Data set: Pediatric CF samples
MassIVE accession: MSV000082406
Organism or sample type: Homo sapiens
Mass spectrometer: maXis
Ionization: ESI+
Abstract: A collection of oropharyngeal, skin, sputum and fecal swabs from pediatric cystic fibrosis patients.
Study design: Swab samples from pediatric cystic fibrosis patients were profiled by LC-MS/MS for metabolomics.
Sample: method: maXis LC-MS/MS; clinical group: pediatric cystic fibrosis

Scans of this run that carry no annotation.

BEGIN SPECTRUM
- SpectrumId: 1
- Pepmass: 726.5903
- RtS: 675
MZ;Abundance
91.0489;44
163.1028;43
183.0996;53
227.1997;41
228.1961;52
235.0922;37
243.1499;43
262.2458;45
280.2546;44
385.1950;38
445.2518;37
467.2812;40
508.4062;43
599.4681;93
600.4637;37
659.4650;40
667.5207;56
667.5820;51
709.5930;46
723.5610;299
724.5788;434
726.5938;1000
END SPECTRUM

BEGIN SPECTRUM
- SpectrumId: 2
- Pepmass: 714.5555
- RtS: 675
MZ;Abundance
117.0836;55
153.1236;48
158.9597;49
211.1670;61
239.1483;90
307.2650;112
317.2051;46
323.2558;411
325.2710;59
357.2654;49
367.2850;46
399.2175;111
463.3315;46
486.3273;63
512.6778;48
577.5199;51
612.3965;49
700.5874;55
710.5972;56
711.5233;61
711.5930;90
714.5552;1000
END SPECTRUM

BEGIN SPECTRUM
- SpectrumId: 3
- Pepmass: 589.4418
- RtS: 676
MZ;Abundance
121.0942;70
149.1290;69
151.0941;59
153.0823;72
213.1009;73
237.0511;92
241.1610;99
245.2244;139
249.1169;61
274.1005;69
283.2594;833
283.3043;103
284.2617;204
305.1734;108
307.2553;63
315.8582;94
319.0529;58
465.4518;71
551.4623;65
587.4277;429
587.5460;106
589.4431;1000
END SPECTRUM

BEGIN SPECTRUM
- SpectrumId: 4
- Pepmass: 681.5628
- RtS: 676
MZ;Abundance
337.1025;466
338.1057;67
365.1335;1000
366.1373;221
367.1390;51
401.2283;50
678.5347;33
679.5469;175
681.5621;519
END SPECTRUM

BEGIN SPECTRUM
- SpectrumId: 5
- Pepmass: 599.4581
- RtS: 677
MZ;Abundance
123.1116;91
170.1124;89
209.1170;97
226.9470;100
253.2477;106
279.1274;118
281.2410;91
315.1534;1000
316.1563;211
317.1733;91
319.1855;102
321.2361;94
327.2000;89
333.1518;94
337.0989;129
341.2003;110
343.2218;663
345.2213;124
365.1387;142
597.4613;102
597.5010;124
599.4611;370
END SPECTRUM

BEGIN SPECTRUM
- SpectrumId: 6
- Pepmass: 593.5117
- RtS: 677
MZ;Abundance
118.9707;48
137.0908;73
155.1090;63
163.1462;81
167.1048;69
179.1112;51
180.9872;68
183.0961;75
229.1026;85
283.1441;48
283.2606;122
307.2763;49
337.0947;49
365.1342;60
369.2498;46
484.3185;48
589.4473;47
590.4487;269
590.4885;141
591.4036;55
591.4917;709
593.5114;1000
END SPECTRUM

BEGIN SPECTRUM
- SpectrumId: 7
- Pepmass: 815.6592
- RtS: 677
MZ;Abundance
90.0837;67
105.0660;72
207.9937;67
226.9503;63
253.2805;59
339.2525;67
365.1364;85
431.3435;58
446.8753;76
501.4308;60
531.4129;57
615.9949;72
653.5828;76
715.5787;58
735.6039;61
750.5764;74
779.6388;79
789.5111;60
811.6389;98
812.5977;70
813.6317;113
815.6551;1000
END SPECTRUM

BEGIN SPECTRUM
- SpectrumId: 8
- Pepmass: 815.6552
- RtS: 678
MZ;Abundance
165.0883;92
167.1119;124
184.0656;102
295.1500;102
337.1002;198
346.2202;105
365.1353;318
392.3946;95
397.3453;88
437.3570;87
457.2587;94
501.4147;124
531.4152;184
561.4373;93
609.4957;97
746.6260;150
777.7277;96
811.6732;102
812.6241;165
813.5775;232
813.6209;300
815.6562;1000
END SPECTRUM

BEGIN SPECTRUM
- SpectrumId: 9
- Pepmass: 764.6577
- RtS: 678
MZ;Abundance
177.1130;135
183.2124;96
184.0716;286
227.1968;158
263.2356;107
283.2604;1000
284.2611;263
308.2625;147
309.2733;205
310.2789;99
421.2316;113
444.2872;95
447.3003;148
553.8657;124
625.4633;103
709.5067;259
745.5068;183
761.5515;262
761.6025;127
762.5450;229
762.6262;134
764.6511;153
END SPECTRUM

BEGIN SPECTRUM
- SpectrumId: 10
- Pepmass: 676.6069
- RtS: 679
MZ;Abundance
283.2600;655
284.2632;100
307.2610;62
337.1031;335
338.1036;45
365.1336;1000
366.1393;108
END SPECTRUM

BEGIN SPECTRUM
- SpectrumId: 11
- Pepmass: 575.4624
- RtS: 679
MZ;Abundance
93.0686;55
165.0880;44
193.0394;45
219.0771;56
227.1967;911
228.1981;149
228.2292;51
228.2637;45
255.2289;66
261.1080;214
275.1579;67
305.1756;50
317.2199;42
319.2236;432
320.2218;69
337.0991;243
338.1075;58
365.1336;112
373.8831;42
573.4017;82
573.4485;212
575.4600;1000
END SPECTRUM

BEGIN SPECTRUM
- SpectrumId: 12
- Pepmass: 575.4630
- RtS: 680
MZ;Abundance
90.9684;40
97.0939;38
173.1280;36
179.1382;39
205.1566;46
227.1973;1000
228.2020;140
255.2260;45
261.1090;91
262.1089;83
275.1577;57
311.2869;91
319.2191;396
320.2249;109
337.1038;184
365.1333;142
366.0946;36
366.1357;36
573.3872;70
573.4449;92
573.4982;40
575.4627;885
END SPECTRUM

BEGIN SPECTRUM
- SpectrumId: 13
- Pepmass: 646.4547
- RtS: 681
MZ;Abundance
101.0867;110
117.0853;129
175.1253;207
227.2036;218
233.0734;149
233.1724;347
291.2118;128
331.2056;102
337.1036;1000
377.3322;100
380.2583;123
381.3358;115
409.2683;103
445.2782;103
447.2928;154
505.3333;234
506.3405;117
562.3588;102
563.3729;106
621.4241;234
643.4598;268
644.4761;259
END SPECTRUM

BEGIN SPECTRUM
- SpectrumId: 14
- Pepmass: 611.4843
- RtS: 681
MZ;Abundance
123.0394;72
123.0891;70
133.0823;146
135.1154;101
159.1142;70
211.9948;66
227.2056;87
245.2195;76
297.1464;75
301.1361;137
301.1771;93
309.2763;487
330.2133;84
365.1404;155
403.4324;117
415.2578;81
425.3120;71
472.3462;75
521.5783;77
608.4901;96
609.4993;136
611.4811;1000
END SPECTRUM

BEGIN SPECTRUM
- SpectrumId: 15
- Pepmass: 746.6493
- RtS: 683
MZ;Abundance
184.0715;278
309.2778;1000
310.2802;185
311.2862;44
380.2356;61
389.2476;86
409.2657;57
438.2890;93
438.7874;68
447.2890;81
467.3022;45
467.8092;39
496.3274;52
525.3414;55
525.8503;53
621.4180;43
679.4605;55
737.5189;50
738.5020;39
743.5535;43
744.5599;57
744.8473;303
END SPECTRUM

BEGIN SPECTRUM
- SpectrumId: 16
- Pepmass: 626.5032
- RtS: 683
MZ;Abundance
109.0974;60
124.1093;54
133.0813;51
153.0875;90
167.1011;91
183.0999;65
186.1501;48
195.0964;65
203.1344;57
211.0967;53
260.1713;65
295.1855;77
307.2521;88
315.1573;87
317.1702;289
323.2568;271
324.2594;61
343.2190;160
366.1373;48
425.3323;55
624.4910;80
626.5048;1000
END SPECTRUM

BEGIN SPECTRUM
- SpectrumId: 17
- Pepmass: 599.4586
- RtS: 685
MZ;Abundance
125.0921;42
147.1127;45
157.0972;42
183.1336;41
245.2286;69
301.2088;84
302.1749;41
319.1904;122
319.2187;59
321.2380;91
325.2156;72
337.1035;76
341.2015;146
343.2175;1000
344.2232;142
365.1328;162
535.2129;53
562.5241;63
582.4512;73
597.4471;74
597.4798;60
599.4572;765
END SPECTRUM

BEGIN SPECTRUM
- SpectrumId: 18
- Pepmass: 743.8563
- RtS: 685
MZ;Abundance
115.0711;328
117.0869;394
157.1193;271
175.1281;532
184.0712;444
186.1213;303
233.1711;961
309.2758;1000
380.2493;290
389.2437;419
409.2631;421
438.2841;233
447.2907;428
496.3304;264
505.3318;477
525.3447;278
563.3704;581
621.4201;662
679.4553;240
737.4976;755
741.5380;280
741.5748;455
END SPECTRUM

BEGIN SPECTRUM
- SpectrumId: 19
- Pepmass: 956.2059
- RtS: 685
MZ;Abundance
115.0689;378
117.0845;1000
133.0814;275
157.1161;375
159.1379;244
175.1292;668
197.1156;258
204.1556;210
206.1350;354
215.1380;364
215.1655;347
233.1729;373
234.1832;241
273.1849;283
291.2128;435
302.2078;256
349.2617;450
361.2862;220
389.2549;696
621.4086;282
795.5528;385
956.2145;356
END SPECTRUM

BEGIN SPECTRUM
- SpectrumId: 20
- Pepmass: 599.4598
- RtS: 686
MZ;Abundance
107.0817;46
109.0962;88
155.1378;52
251.2377;81
255.2345;66
262.1949;50
279.2409;51
299.1591;45
301.2097;71
313.2112;57
319.2217;76
341.2064;275
342.2100;56
343.2202;1000
344.2207;116
345.2223;48
365.1297;101
381.3447;56
596.5052;52
597.4410;146
597.5022;86
599.4520;360
END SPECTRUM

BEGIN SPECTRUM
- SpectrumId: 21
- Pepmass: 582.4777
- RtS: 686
MZ;Abundance
107.0809;30
115.0343;27
115.1061;23
119.0814;31
121.0621;29
151.1389;23
163.0021;28
167.0414;31
227.1960;29
239.0855;29
245.1501;23
245.2173;53
269.2418;26
297.2895;24
300.1634;35
323.2472;36
325.2397;25
337.1021;33
579.4868;55
580.4558;26
580.5240;27
582.4769;1000
END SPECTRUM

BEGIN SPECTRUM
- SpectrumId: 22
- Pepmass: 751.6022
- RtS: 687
MZ;Abundance
115.0723;138
186.1139;68
227.1960;456
228.2006;73
229.1975;85
246.2301;75
309.2768;147
310.2803;71
312.2810;104
320.1422;85
337.0972;96
359.2563;69
385.2653;96
411.3561;80
496.8387;69
625.4875;65
683.4510;65
690.5797;62
747.6023;103
749.5176;88
749.5826;239
751.6042;1000
END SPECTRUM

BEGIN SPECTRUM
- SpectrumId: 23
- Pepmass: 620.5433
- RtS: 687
MZ;Abundance
227.1976;1000
228.2010;198
307.1888;34
END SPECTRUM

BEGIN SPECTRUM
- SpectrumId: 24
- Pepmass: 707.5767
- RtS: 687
MZ;Abundance
227.1974;178
228.2024;40
309.2786;48
310.2801;47
311.2889;82
365.1336;1000
366.1390;172
707.5801;619
END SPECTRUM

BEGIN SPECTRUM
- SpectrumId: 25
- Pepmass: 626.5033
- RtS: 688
MZ;Abundance
140.1137;36
149.0989;71
151.1050;53
167.1067;56
177.0897;56
195.1011;115
235.1594;38
241.1566;57
277.1863;45
295.1880;106
307.2573;60
317.1693;474
318.1736;87
323.2594;110
343.1841;60
343.2181;208
344.2221;56
623.4470;47
623.4859;65
624.4694;78
624.5427;42
626.5052;1000
END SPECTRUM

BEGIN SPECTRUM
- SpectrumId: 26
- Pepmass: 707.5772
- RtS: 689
MZ;Abundance
227.1960;72
309.2803;44
310.2785;36
311.2891;102
312.2915;36
365.1352;1000
366.1382;321
367.1417;40
707.5774;618
END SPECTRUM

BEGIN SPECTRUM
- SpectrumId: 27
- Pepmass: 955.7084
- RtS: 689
MZ;Abundance
117.0863;770
157.1179;362
159.1316;262
175.1268;529
176.1304;391
233.1725;701
235.1572;307
264.1802;206
273.1933;250
274.1781;218
291.2126;403
302.2066;500
319.7383;247
328.7495;348
349.2549;353
360.7473;199
500.3836;230
540.4005;306
674.5160;203
679.4544;357
952.7787;211
955.7082;1000
END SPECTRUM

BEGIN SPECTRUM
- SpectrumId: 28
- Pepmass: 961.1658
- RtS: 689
MZ;Abundance
99.0753;129
115.0710;151
117.0896;202
157.1228;215
175.1259;428
186.1235;184
233.1748;171
302.2044;161
419.2973;120
447.2961;140
505.3316;421
563.3830;321
621.4221;163
679.4741;141
737.4867;204
795.5461;151
853.5836;157
957.2098;172
958.1859;827
958.6828;1000
959.1856;450
961.1665;885
END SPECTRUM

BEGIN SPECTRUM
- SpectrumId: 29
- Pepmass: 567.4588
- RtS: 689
MZ;Abundance
109.0599;161
137.1289;103
141.1219;105
144.0728;114
153.1237;79
158.9581;100
161.1354;114
179.1109;78
181.0504;385
181.1564;111
183.1327;119
226.9494;100
233.2230;79
251.2487;77
273.1838;92
279.2337;79
283.2831;98
337.1070;89
355.3279;98
471.4096;79
564.5012;84
567.4606;1000
END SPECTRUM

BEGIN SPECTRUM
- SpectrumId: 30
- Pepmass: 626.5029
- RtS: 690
MZ;Abundance
125.0605;52
139.1019;72
151.1080;107
158.9603;51
167.1047;102
195.0986;313
211.0940;57
226.9509;56
259.1750;68
277.1769;123
279.2039;49
295.1873;69
317.1696;452
318.1730;72
323.2539;73
337.1052;60
344.2260;51
345.1964;101
351.7278;66
512.4466;49
623.4971;79
626.5049;1000
END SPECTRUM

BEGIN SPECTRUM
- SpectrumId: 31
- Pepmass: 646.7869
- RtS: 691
MZ;Abundance
117.0871;159
157.1170;65
175.1274;125
186.1206;66
215.1432;66
233.1713;180
283.2633;57
291.2234;65
337.1024;1000
380.2426;57
389.2503;130
409.2688;54
438.2931;52
447.2918;141
448.2979;54
467.3043;50
505.3306;174
563.3796;110
564.3819;38
621.4189;121
622.4204;74
643.4787;40
END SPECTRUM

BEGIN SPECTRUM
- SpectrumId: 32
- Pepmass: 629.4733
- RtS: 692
MZ;Abundance
283.2605;1000
284.2639;65
307.2609;65
315.1546;75
316.1543;34
317.1705;567
318.1785;113
319.1801;56
323.2585;47
345.1956;38
626.5051;292
627.4554;40
627.5045;147
629.4797;94
END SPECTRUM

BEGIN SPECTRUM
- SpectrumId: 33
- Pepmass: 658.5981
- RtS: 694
MZ;Abundance
309.2749;1000
310.2813;216
311.2883;138
599.4652;48
END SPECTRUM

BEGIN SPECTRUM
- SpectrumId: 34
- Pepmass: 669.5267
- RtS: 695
MZ;Abundance
145.1015;61
216.9238;60
228.2006;93
239.0613;64
255.1233;58
261.1396;59
325.1951;143
343.2231;515
365.1384;179
366.1276;66
383.2153;97
385.2360;200
528.3870;58
598.4561;101
599.4611;770
600.4664;573
648.4627;119
665.5685;127
666.4129;59
666.5621;353
667.5549;197
669.5226;1000
END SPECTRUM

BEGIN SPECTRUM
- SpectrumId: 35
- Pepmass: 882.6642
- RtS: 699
MZ;Abundance
120.0513;102
124.0842;53
125.0915;117
134.0845;54
163.0721;63
207.0990;75
283.8320;60
311.2923;162
326.9137;53
357.0614;63
375.2888;56
403.2917;60
467.3061;54
607.0776;53
811.5913;81
871.5497;57
879.6788;75
880.2672;58
880.5851;58
880.6390;103
880.7021;76
882.6606;1000
END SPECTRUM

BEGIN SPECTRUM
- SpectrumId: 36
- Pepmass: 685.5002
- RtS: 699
MZ;Abundance
159.1363;74
227.1979;157
261.1776;86
280.2585;155
337.1057;108
339.2883;102
340.1196;83
342.3196;77
387.2616;95
389.2228;70
400.9935;73
401.2272;1000
401.3709;83
402.2348;215
402.2762;96
403.2363;152
449.9390;77
485.3531;83
681.5519;183
682.5695;616
683.5485;769
685.4925;680
END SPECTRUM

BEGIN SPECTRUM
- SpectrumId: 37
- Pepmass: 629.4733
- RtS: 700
MZ;Abundance
177.1156;41
283.2606;1000
284.2648;40
309.2800;39
317.1710;723
318.1788;93
325.2715;64
337.1126;30
345.2024;48
626.5003;231
627.5005;158
629.4701;125
END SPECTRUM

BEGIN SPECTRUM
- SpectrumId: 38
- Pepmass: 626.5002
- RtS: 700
MZ;Abundance
89.0523;82
165.1279;79
183.0970;255
211.0918;140
211.1278;84
213.1081;114
277.1839;95
279.1988;115
283.1571;106
311.1860;79
317.1672;882
318.1830;87
321.2562;81
323.2621;189
369.2149;104
397.2992;79
558.4789;82
623.4785;111
623.5331;147
624.4521;107
624.5603;98
626.5014;1000
END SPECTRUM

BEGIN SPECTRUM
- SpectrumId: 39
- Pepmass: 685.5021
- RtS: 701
MZ;Abundance
117.0852;48
178.0846;52
201.1568;46
262.2462;81
271.2519;52
273.1532;48
280.2605;71
292.9342;52
342.2079;47
365.1357;61
368.1336;68
377.1913;51
401.2278;1000
402.2408;122
403.2428;175
409.3439;49
619.4635;60
664.6272;120
681.5558;183
682.5655;503
683.5431;498
685.5087;427
END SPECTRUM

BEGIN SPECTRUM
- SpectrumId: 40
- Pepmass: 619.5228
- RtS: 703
MZ;Abundance
107.0795;40
159.1143;60
165.0894;35
209.1137;66
227.1962;555
228.2051;42
251.2359;52
255.2253;38
269.2503;49
283.1551;37
297.2781;46
305.1617;41
307.2178;49
309.2716;67
311.2892;203
312.2987;84
319.1886;59
337.1013;52
347.0291;44
617.4965;128
617.9291;42
619.5240;1000
END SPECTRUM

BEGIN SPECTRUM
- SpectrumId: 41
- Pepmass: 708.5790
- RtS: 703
MZ;Abundance
269.2450;34
365.1335;1000
366.1365;298
708.5769;255
END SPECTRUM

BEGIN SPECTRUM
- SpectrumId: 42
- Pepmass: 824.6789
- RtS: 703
MZ;Abundance
129.0599;82
184.0686;80
193.1171;76
227.2308;77
231.1816;85
245.2173;86
255.2290;1000
256.2354;260
261.1451;77
298.2814;86
337.1022;168
365.1288;93
381.3430;85
444.3173;87
485.5335;78
511.4256;77
621.4079;70
621.4414;77
698.3625;70
745.5065;76
822.0088;84
824.6799;263
END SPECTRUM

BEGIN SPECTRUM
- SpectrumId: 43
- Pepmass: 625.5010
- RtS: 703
MZ;Abundance
125.0597;76
125.0905;71
137.0897;110
153.0883;82
156.0990;80
167.1063;80
183.1007;113
216.9167;118
237.0590;85
249.2406;87
282.1305;76
285.1862;94
293.0882;75
295.1856;126
300.1663;71
309.2389;76
317.1634;72
345.1940;98
415.2567;77
622.5435;275
623.5059;358
625.4991;1000
END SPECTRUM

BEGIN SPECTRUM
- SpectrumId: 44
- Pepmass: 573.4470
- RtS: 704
MZ;Abundance
124.0830;53
159.1127;45
212.1355;33
226.8662;34
227.1976;1000
228.2010;172
233.1112;261
233.2204;48
234.1113;113
251.2405;43
259.0831;33
261.1505;36
262.1135;36
263.1540;44
269.2443;39
291.1923;133
292.1968;61
337.1004;446
338.1229;53
365.1334;50
447.2748;38
571.4612;44
END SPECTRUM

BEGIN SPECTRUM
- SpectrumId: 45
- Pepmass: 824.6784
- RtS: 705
MZ;Abundance
103.0717;58
128.0265;62
161.1346;53
177.1114;108
183.2159;66
211.1789;61
221.1096;53
255.2277;1000
256.2318;149
261.2537;74
283.2633;64
299.2640;66
304.1905;64
371.2388;99
394.0908;55
404.3238;73
411.3589;77
412.3635;53
435.4507;76
505.3534;58
759.5925;68
824.6766;230
END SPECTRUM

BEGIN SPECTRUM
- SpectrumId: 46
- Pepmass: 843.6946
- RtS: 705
MZ;Abundance
296.2491;47
347.2131;32
433.3401;1000
434.3431;183
435.3513;62
451.3481;309
452.3520;135
550.4363;36
662.5957;118
663.5909;38
664.6004;32
680.6193;57
681.6164;54
705.6177;44
840.6324;41
841.5696;33
841.6893;64
END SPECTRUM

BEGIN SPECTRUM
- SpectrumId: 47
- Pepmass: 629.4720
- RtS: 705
MZ;Abundance
151.1062;30
153.0533;42
221.1785;37
283.2602;1000
309.2764;54
317.1688;233
318.1655;50
319.1839;34
325.2709;69
329.2131;30
341.2142;32
347.2030;31
365.1287;44
626.5045;72
627.4485;62
627.4814;54
629.4644;112
END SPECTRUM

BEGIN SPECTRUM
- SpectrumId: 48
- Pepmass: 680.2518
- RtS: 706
MZ;Abundance
283.2623;30
284.2633;31
337.1013;434
338.1075;105
365.1335;1000
366.1367;185
367.1441;34
END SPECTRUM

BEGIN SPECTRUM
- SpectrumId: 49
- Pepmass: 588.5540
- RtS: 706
MZ;Abundance
241.2137;35
275.1575;50
283.2591;1000
284.2650;150
311.2538;52
319.2173;33
585.4624;30
END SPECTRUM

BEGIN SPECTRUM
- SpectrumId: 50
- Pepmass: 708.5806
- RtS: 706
MZ;Abundance
255.2290;36
269.2451;47
311.2950;55
365.1339;1000
366.1359;214
367.1456;44
708.5824;208
END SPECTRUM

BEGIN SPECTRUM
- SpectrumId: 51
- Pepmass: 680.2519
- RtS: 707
MZ;Abundance
283.2596;55
337.1007;430
338.1090;109
365.1331;1000
366.1343;209
367.1349;30
END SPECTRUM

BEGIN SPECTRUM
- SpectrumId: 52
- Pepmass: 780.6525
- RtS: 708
MZ;Abundance
125.0926;85
146.9804;92
151.1102;68
175.0945;62
197.2298;64
223.1023;67
255.2274;1000
256.2362;137
281.2467;64
283.2639;246
284.2589;176
299.2552;150
317.9161;62
356.1865;64
367.2231;67
387.3377;61
443.2957;87
450.3585;71
723.4891;98
777.5723;253
778.5712;150
780.6481;150
END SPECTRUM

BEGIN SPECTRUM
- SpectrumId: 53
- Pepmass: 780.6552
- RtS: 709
MZ;Abundance
85.0946;64
124.0808;69
146.9847;50
177.1037;49
183.0959;49
199.0884;49
205.1389;53
255.2278;1000
255.3057;57
256.2315;246
257.2354;85
283.2628;158
284.2595;64
298.2657;52
304.2298;51
409.7623;50
481.3220;64
541.4245;70
777.5829;64
777.6407;80
778.5600;78
780.6493;149
END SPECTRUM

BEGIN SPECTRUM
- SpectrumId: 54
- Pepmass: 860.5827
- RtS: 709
MZ;Abundance
131.0650;88
131.0874;71
189.1622;81
193.1561;71
233.0636;70
269.1617;73
327.2260;69
365.1341;74
366.1372;81
377.2127;73
549.4285;92
601.4811;101
617.4443;85
663.6102;88
721.5694;85
792.5898;1000
793.5964;520
794.5920;172
814.5806;106
857.5746;72
857.6061;113
857.7300;116
END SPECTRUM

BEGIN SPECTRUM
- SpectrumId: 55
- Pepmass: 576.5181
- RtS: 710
MZ;Abundance
227.1974;1000
228.2023;171
233.1122;62
261.1060;65
337.1034;140
365.1346;55
573.4483;81
574.4479;33
END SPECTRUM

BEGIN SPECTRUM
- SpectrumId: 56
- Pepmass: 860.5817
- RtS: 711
MZ;Abundance
257.9976;87
299.2542;70
320.8549;72
338.1057;73
347.1899;73
365.1361;154
380.2559;69
497.2341;92
503.3758;72
545.3684;74
549.4139;70
555.3938;82
557.4828;71
681.6011;79
743.5692;81
792.5952;1000
793.6030;837
794.6094;354
796.5768;73
857.6056;82
857.8292;86
858.6754;170
END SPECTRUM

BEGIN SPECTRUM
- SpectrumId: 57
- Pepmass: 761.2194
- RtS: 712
MZ;Abundance
99.0752;283
115.0725;277
117.0874;930
157.1187;613
175.1307;1000
176.1326;281
184.0729;421
186.1236;256
215.1446;290
233.1712;720
291.2157;583
302.2070;329
380.2445;430
389.2524;379
409.2680;288
447.2935;566
448.2995;320
496.3304;342
505.3338;292
621.4172;374
679.4504;439
737.4998;495
END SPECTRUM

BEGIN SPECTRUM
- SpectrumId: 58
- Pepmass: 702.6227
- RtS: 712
MZ;Abundance
125.0953;55
226.9523;65
277.2126;67
283.2569;80
289.2435;50
298.9726;47
303.1602;55
309.1743;60
309.2770;1000
310.2808;125
311.2964;115
365.1342;529
387.9197;67
391.2558;62
396.3565;47
403.2531;75
408.3706;63
505.4792;56
699.5063;81
699.5620;113
700.4866;76
700.6209;66
END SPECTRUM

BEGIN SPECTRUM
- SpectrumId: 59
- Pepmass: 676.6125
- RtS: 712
MZ;Abundance
283.2601;161
284.2625;40
337.1046;444
338.1109;38
365.1344;1000
366.1375;85
END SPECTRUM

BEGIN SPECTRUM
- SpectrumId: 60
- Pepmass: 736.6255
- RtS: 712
MZ;Abundance
95.1114;89
125.0515;129
133.0981;120
150.1018;100
166.1744;112
226.9604;116
228.2372;126
233.0794;119
255.2307;1000
256.2381;101
283.2638;420
297.2769;150
299.2575;98
327.2776;99
380.2484;100
395.3855;90
411.3647;92
434.2323;103
618.4626;126
677.5821;91
733.5823;205
736.6268;297
END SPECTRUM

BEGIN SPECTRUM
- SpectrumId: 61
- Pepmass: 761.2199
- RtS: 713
MZ;Abundance
117.0861;834
157.1173;388
175.1300;1000
184.0706;181
186.1230;193
233.1727;670
234.1739;245
273.1915;220
291.2136;305
309.2770;226
389.2514;256
409.2678;276
438.2884;319
447.2900;596
467.3128;206
496.3263;318
505.3331;354
563.3828;451
621.4166;326
679.4562;209
680.4686;203
737.5074;315
END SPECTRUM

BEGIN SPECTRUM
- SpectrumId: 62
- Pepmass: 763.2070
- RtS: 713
MZ;Abundance
115.0721;563
117.0869;607
157.1204;856
175.1300;929
186.1198;468
206.1383;362
215.1400;415
233.1734;1000
244.1634;365
267.1699;299
273.1831;440
302.2072;352
331.2195;318
389.2634;394
409.7703;434
438.2798;313
447.2909;527
563.3752;362
621.4140;625
679.4619;320
737.4995;809
761.5774;335
END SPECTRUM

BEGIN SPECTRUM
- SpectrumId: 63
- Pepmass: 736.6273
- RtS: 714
MZ;Abundance
132.0814;52
207.1295;65
209.1810;51
226.1106;53
227.1756;43
255.2292;1000
256.2321;256
283.2616;245
297.2803;150
362.2462;68
411.3636;133
415.9368;55
430.7698;46
437.3455;70
447.3029;48
455.3086;54
465.3506;46
582.3841;43
671.5131;55
733.5770;168
734.4898;73
734.5772;79
END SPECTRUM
